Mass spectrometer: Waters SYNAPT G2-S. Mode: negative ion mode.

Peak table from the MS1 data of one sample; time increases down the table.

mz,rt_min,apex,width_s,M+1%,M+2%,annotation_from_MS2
415.160,2.32,2.8e4,17,23,-,
369.082,2.32,1.6e4,20,18,-,
259.118,2.32,1.4e4,29,-,-,
359.134,2.32,1.3e4,29,19,-,
161.024,2.32,9.8e3,17,-,-,
240.981,2.32,8.9e3,12,-,-,
242.997,2.32,8.5e3,17,-,-,
139.040,2.32,7.4e3,17,-,-,
270.992,2.32,4.4e3,29,-,-,
108.022,2.32,3.8e3,37,-,-,
230.103,2.32,3.8e3,16,-,-,
385.112,2.32,3.5e3,20,-,-,
181.087,2.32,3.2e3,20,-,-,
425.106,2.32,3.0e3,25,-,-,
225.077,2.32,2.7e3,29,-,-,
349.113,2.32,2.5e3,20,-,-,
191.034,2.32,2.5e3,20,-,-,
355.102,2.32,2.2e3,20,-,-,
429.135,2.32,2.1e3,20,-,-,
399.127,2.32,1.8e3,29,-,-,
212.003,2.40,5.5e6,12,11,5,
145.062,2.40,2.8e5,12,-,-,C5H9N2O3-
132.046,2.40,4.8e4,12,-,-,
127.051,2.40,2.4e4,16,-,-,
234.081,2.40,1.8e4,20,-,-,
399.165,2.40,1.0e4,29,-,-,
377.144,2.40,8.6e3,16,-,-,
128.035,2.40,7.6e3,20,-,-,
306.101,2.40,4.0e3,36,-,-,
417.139,2.40,3.5e3,20,-,-,
178.051,2.46,2.2e6,17,-,-,
287.023,2.46,3.5e5,12,-,-,
233.012,2.46,3.1e4,17,-,-,
207.066,2.46,2.2e4,25,-,-,
289.038,2.46,1.6e4,20,-,-,
162.056,2.46,1.2e4,20,-,-,
383.043,2.46,1.2e4,20,-,-,
217.108,2.46,6.5e3,20,-,-,
255.087,2.46,5.6e3,20,-,-,
222.078,2.46,5.4e3,20,-,-,
195.066,2.46,4.9e3,20,-,-,
403.160,2.46,4.0e3,62,-,-,
322.093,2.46,3.8e3,20,-,-,
241.107,2.46,3.5e3,29,-,-,
119.051,2.46,3.5e3,29,-,-,
153.055,2.46,3.3e3,20,-,-,
388.106,2.46,2.0e3,20,-,-,
285.134,2.46,1.9e3,44,-,-,
229.017,2.46,1.6e3,24,-,-,
241.119,2.52,9.6e4,15,-,-,
357.118,2.52,4.7e4,15,17,-,
373.113,2.52,4.3e4,12,-,-,
220.062,2.52,2.7e4,20,-,-,
335.134,2.52,1.1e4,20,-,-,
201.113,2.52,9.2e3,29,-,-,
367.102,2.52,8.6e3,29,-,-,
371.134,2.52,8.5e3,15,-,-,
343.139,2.52,7.9e3,33,-,-,
199.097,2.52,5.0e3,37,-,-,
197.082,2.52,4.8e3,20,-,-,
361.113,2.52,4.0e3,33,-,-,
445.206,2.52,3.7e3,45,-,-,
230.013,2.52,3.4e3,29,-,-,
415.032,2.52,2.7e3,20,-,-,
122.037,2.52,2.6e3,20,-,-,
219.064,2.52,2.4e3,12,-,-,
401.180,2.60,1.3e5,17,16,-,
259.027,2.60,5.1e4,17,-,-,C10H11O6S-
206.045,2.60,7.1e3,40,-,-,
379.159,2.60,6.5e3,17,-,-,
281.100,2.60,5.0e3,17,-,-,
257.012,2.60,4.5e3,17,-,-,
347.133,2.60,3.1e3,29,39,-,
260.121,2.60,2.2e3,29,-,-,
193.035,2.66,1.0e4,17,-,-,
215.092,2.66,8.1e3,13,-,-,
468.185,2.66,3.1e3,20,-,-,
329.123,2.66,2.6e3,53,-,-,
237.075,2.66,2.5e3,17,-,-,
397.149,2.66,1.8e3,33,-,-,
203.002,2.74,5.1e5,13,-,-,
218.997,2.74,8.1e3,24,-,-,
341.123,2.74,6.6e3,21,-,-,
465.196,2.74,2.8e3,20,-,-,
130.087,2.74,1.9e3,25,-,-,
345.155,2.80,9.3e4,13,17,-,C16H25O8-
350.087,2.80,7.6e4,17,18,-,
373.114,2.80,5.7e4,13,-,-,
230.997,2.80,3.6e4,24,-,-,
332.124,2.80,2.2e4,25,-,-,
151.040,2.80,1.4e4,33,-,-,
157.087,2.80,1.2e4,25,-,-,
333.120,2.80,8.3e3,17,-,-,
418.075,2.80,7.3e3,28,-,-,
349.149,2.80,6.4e3,20,-,-,
447.222,2.80,5.0e3,32,-,-,
413.142,2.80,4.2e3,17,-,-,
421.170,2.80,3.7e3,24,-,-,
155.108,2.80,3.6e3,28,-,-,
308.116,2.80,3.4e3,17,-,-,
372.070,2.80,3.3e3,24,-,-,
205.049,2.80,2.0e3,37,-,-,
307.140,2.80,1.9e3,28,-,-,
107.050,2.88,4.8e5,12,-,-,
187.008,2.93,5.9e6,12,-,-,
427.196,2.93,3.5e4,17,21,-,
173.082,2.93,9.0e3,15,-,-,
489.212,2.93,5.8e3,25,-,-,
527.247,2.93,2.1e3,28,-,-,
217.017,2.99,3.8e4,20,-,-,C8H9O5S-
194.046,2.99,1.7e4,28,-,-,
273.007,2.99,1.2e4,12,-,-,
209.082,2.99,2.3e3,20,-,-,
153.019,2.99,1.7e3,20,-,-,
373.113,3.07,2.9e4,13,-,-,
203.002,3.07,2.0e4,12,-,-,
359.134,3.07,1.1e4,17,-,-,
557.059,3.07,4.4e3,20,-,-,
227.128,3.07,3.0e3,17,-,-,
245.012,3.07,2.0e3,20,-,-,
255.135,3.13,1.3e5,13,-,-,
145.062,3.13,3.5e4,17,-,-,
165.056,3.13,1.7e4,12,-,-,
401.142,3.13,1.3e4,12,19,-,
283.028,3.13,1.1e4,12,-,-,
403.196,3.13,1.0e4,17,23,-,
447.222,3.13,1.0e4,17,-,-,
401.180,3.13,7.7e3,25,-,-,
383.132,3.13,4.9e3,20,-,-,
287.149,3.13,3.9e3,28,-,-,
233.013,3.13,3.5e3,17,-,-,
331.122,3.13,2.6e3,13,-,-,
383.097,3.13,2.6e3,17,-,-,
463.221,3.13,1.9e3,28,-,-,
372.111,3.21,4.8e4,13,-,-,
185.082,3.21,3.0e4,17,-,-,C9H13O4-
289.038,3.21,1.9e4,17,-,-,
207.064,3.21,1.5e4,25,-,-,
431.227,3.21,8.3e3,40,27,-,
429.211,3.21,7.9e3,45,22,-,
403.160,3.21,5.1e3,17,-,-,
343.139,3.21,5.0e3,21,-,-,
333.155,3.21,4.1e3,21,-,-,
362.163,3.21,3.7e3,32,-,-,
459.149,3.21,3.3e3,17,-,-,
461.142,3.21,2.9e3,20,-,-,
495.183,3.21,2.7e3,17,-,-,
241.108,3.21,2.7e3,25,-,-,
141.092,3.21,2.2e3,13,-,-,
397.111,3.21,2.1e3,28,23,-,
178.051,3.21,1.7e3,45,23,-,
215.092,3.21,1.7e3,21,-,-,
212.002,3.27,1.5e4,17,12,-,C8H6NO4S-
239.090,3.27,1.4e4,17,-,-,C10H16NaO5-
243.124,3.27,1.4e4,17,-,-,
229.017,3.27,1.1e4,28,-,-,
375.128,3.27,7.1e3,25,-,-,
265.106,3.27,5.9e3,17,-,-,
199.097,3.27,5.1e3,17,-,-,
219.123,3.27,4.5e3,17,-,-,
259.028,3.27,4.2e3,20,-,-,
349.150,3.27,2.8e3,20,-,-,
171.103,3.27,2.8e3,20,-,-,
333.137,3.27,2.3e3,28,-,-,
233.043,3.35,6.5e3,24,-,-,
201.113,3.35,3.7e3,15,15,-,
381.116,3.35,3.5e3,12,-,-,
297.044,3.35,2.2e3,16,-,-,
267.135,3.41,1.5e4,16,-,-,
341.124,3.41,1.2e4,12,-,-,
335.152,3.41,3.6e3,12,-,-,
285.133,3.41,3.2e3,16,-,-,
217.145,3.41,2.0e3,20,-,-,
409.111,3.41,1.8e3,20,-,-,
245.049,3.46,2.3e5,12,-,-,
439.160,3.46,9.5e3,32,-,-,
490.171,3.46,2.5e3,20,-,-,
313.037,3.46,2.3e3,20,-,-,
276.091,3.46,2.2e3,23,-,-,
248.096,3.54,2.5e4,20,-,-,
453.175,3.54,1.6e4,16,-,-,
459.149,3.54,8.7e3,23,-,-,
363.165,3.54,7.6e3,16,-,-,
449.201,3.54,7.0e3,16,23,-,
255.134,3.54,4.8e3,15,-,-,
481.131,3.54,3.3e3,23,-,-,
135.045,3.54,2.8e3,20,-,-,
283.118,3.54,2.6e3,28,-,-,
471.183,3.54,1.9e3,15,-,-,
361.149,3.60,4.3e4,28,-,-,
219.064,3.60,1.6e4,12,-,-,
383.132,3.60,1.4e4,16,21,-,
153.092,3.60,6.6e3,16,-,-,
399.165,3.60,6.0e3,16,-,-,
141.092,3.60,5.0e3,21,-,-,
185.082,3.60,2.8e3,16,-,-,
269.139,3.60,2.4e3,21,-,-,
399.127,3.60,2.0e3,16,-,-,
269.150,3.68,2.2e4,33,-,-,
425.180,3.68,3.8e3,16,18,-,
